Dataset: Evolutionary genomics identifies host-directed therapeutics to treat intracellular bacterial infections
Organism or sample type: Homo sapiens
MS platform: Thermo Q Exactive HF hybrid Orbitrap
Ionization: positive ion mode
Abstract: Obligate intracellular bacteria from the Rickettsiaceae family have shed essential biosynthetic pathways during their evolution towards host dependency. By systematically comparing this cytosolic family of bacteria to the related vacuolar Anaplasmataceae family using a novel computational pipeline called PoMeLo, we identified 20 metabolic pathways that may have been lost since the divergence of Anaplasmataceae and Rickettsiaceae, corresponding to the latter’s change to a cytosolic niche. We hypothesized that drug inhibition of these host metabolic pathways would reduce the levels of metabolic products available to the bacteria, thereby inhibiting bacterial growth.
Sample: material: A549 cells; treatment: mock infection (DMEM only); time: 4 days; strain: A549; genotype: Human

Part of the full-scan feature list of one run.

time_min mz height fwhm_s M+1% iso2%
1.01 117.9595 2.8e6 1 - -
1.01 236.0715 2.6e6 1 - -
1.01 139.1230 1.7e6 1 - -
1.01 114.9642 1.7e6 2 - -
1.01 90.9477 1.5e6 2 - -
1.01 100.0138 1.4e6 1 - -
1.01 338.8030 1.2e6 1 - -
1.01 100.1120 1.1e6 1 - -
1.01 149.9528 1.1e6 1 - -
1.01 99.0106 1.0e6 2 - -
1.01 72.0808 9.4e5 6 - -
1.01 100.0110 6.9e5 1 - -
1.01 300.8972 5.1e5 3 - -
1.01 193.9298 4.6e5 1 - -
1.01 265.8891 3.0e5 1 - -
1.02 116.9719 2.5e6 2 - -
1.02 212.0740 2.0e6 2 - -
1.02 61.0398 1.8e6 22 - -
1.02 77.0390 1.8e6 1 - -
1.02 161.9695 1.6e6 3 - -
1.02 114.9563 1.3e6 1 - -
1.02 98.9613 1.2e6 2 - -
1.02 96.9719 1.1e6 2 - -
1.02 118.9674 1.1e6 2 - -
1.02 210.0583 1.0e6 2 - -
1.02 184.0732 6.8e5 1 - -
1.02 163.9648 6.6e5 3 - -
1.02 219.1742 6.0e5 2 - -
1.02 190.9787 5.9e5 2 - -
1.02 290.9125 5.3e5 1 - -
1.02 116.9517 5.3e5 1 - -
1.02 100.9568 5.2e5 2 - -
1.02 64.0159 5.0e5 3 - -
1.02 604.3837 4.4e5 3 - -
1.02 147.9519 3.9e5 4 - -
1.02 106.0862 3.8e5 1 - -
1.02 235.1689 3.5e5 3 - -
1.02 170.0270 3.2e5 2 - -
1.03 118.0862 1.7e6 2 - -
1.03 131.9298 1.5e6 3 - -
1.03 200.9722 1.3e6 1 - -
1.03 313.9285 1.1e6 2 - -
1.03 195.9934 8.8e5 2 - -
1.03 224.9882 6.4e5 1 - -
1.03 272.9021 6.1e5 1 - -
1.03 304.2481 5.7e5 3 - -
1.03 133.9269 4.8e5 3 - -
1.03 98.9692 4.2e5 4 - -
1.03 436.7276 3.9e5 4 - -
1.03 89.9399 3.5e5 4 - -
1.03 199.1805 3.3e5 21 - -
1.03 284.8964 2.7e5 2 - -
1.04 142.9590 2.9e6 3 - -
1.04 196.0479 2.8e6 2 - -
1.04 264.8727 2.6e6 2 - -
1.04 128.9507 2.5e6 3 - -
1.04 131.9617 2.4e6 2 - -
1.04 145.9791 2.4e6 2 - -
1.04 72.9371 2.3e6 5 - -
1.04 233.9147 2.2e6 2 - -
1.04 235.9129 2.1e6 1 - -
1.04 327.9179 2.1e6 3 - -
1.04 303.9039 1.9e6 2 - -
1.04 357.8232 1.8e6 2 - -
1.04 157.9738 1.6e6 3 - -
1.04 291.8842 1.5e6 3 - -
1.04 377.8288 1.4e6 2 - -
1.04 133.9598 1.3e6 2 - -
1.04 462.7267 1.3e6 2 42 -
1.04 100.9321 1.2e6 3 - -
1.04 109.5216 1.2e6 2 - -
1.04 130.9664 1.2e6 5 - -
1.04 95.9734 1.1e6 5 - -
1.04 107.5173 1.1e6 3 - -
1.04 147.9774 1.1e6 2 - -
1.04 152.9947 1.1e6 2 - -
1.04 334.8072 9.6e5 3 - -
1.04 96.9612 9.1e5 2 - -
1.04 714.5720 9.1e5 2 - -
1.04 316.7968 8.8e5 2 - -
1.04 368.7935 8.6e5 3 - -
1.04 199.1884 8.4e5 23 - -
1.04 163.9905 8.0e5 6 - -
1.04 112.9559 7.5e5 3 - -
1.04 432.8351 7.4e5 3 - -
1.04 404.8275 7.0e5 2 - -
1.04 362.8021 6.9e5 2 - -
1.04 318.9072 6.8e5 3 - -
1.04 197.0008 6.5e5 4 - -
1.04 363.8006 6.4e5 3 - -
1.04 88.9321 6.4e5 2 - -
1.04 137.9877 6.0e5 5 - -
1.04 110.5185 5.9e5 2 - -
1.04 71.9709 5.8e5 2 - -
1.04 309.8951 5.5e5 3 - -
1.04 509.7452 5.4e5 2 - -
1.04 146.9734 5.3e5 4 - -
1.04 358.8221 5.1e5 2 - -
1.04 400.8216 5.0e5 3 - -
1.04 82.2274 4.8e5 2 - -
